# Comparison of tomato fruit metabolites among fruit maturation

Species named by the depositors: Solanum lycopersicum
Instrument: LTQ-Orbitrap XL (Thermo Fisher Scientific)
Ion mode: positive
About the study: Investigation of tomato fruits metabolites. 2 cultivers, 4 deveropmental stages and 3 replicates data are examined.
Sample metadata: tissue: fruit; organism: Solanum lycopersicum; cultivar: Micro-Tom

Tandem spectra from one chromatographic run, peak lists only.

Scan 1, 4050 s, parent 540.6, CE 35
# M/Z Height
326.8 2.3
522.9 3.9
523.8 2.2
534.6 100.0
535.8 3.1
540.9 3.0

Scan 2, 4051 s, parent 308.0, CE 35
# M/Z Height
267.0 100.0

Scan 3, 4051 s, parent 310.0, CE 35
# M/Z Height
143.9 28.5
203.8 100.0
290.7 31.7
293.1 34.8

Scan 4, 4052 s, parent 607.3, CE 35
# M/Z Height
606.8 100.0

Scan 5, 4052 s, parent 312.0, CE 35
# M/Z Height
251.9 28.5
255.8 20.0
269.9 21.3
281.0 29.5
295.1 100.0

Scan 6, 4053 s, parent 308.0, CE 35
# M/Z Height
261.7 13.8
265.7 62.7
267.7 18.8
272.0 81.2
272.9 17.3
279.3 100.0
280.7 27.9
291.0 16.3
298.1 56.8

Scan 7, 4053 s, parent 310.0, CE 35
# M/Z Height
268.7 25.6
273.7 48.0
282.8 100.0
288.7 18.4
293.0 61.1

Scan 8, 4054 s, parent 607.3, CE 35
# M/Z Height
606.9 100.0

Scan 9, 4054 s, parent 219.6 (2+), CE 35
# M/Z Height
227.5 18.1
239.7 100.0

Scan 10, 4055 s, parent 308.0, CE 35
# M/Z Height
290.7 100.0

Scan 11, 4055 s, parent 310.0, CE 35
# M/Z Height
252.2 13.1
268.1 56.9
281.7 63.2
290.9 5.4
291.8 100.0
292.9 59.1
293.7 20.2
300.1 76.4

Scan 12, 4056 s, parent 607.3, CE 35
# M/Z Height
606.9 100.0
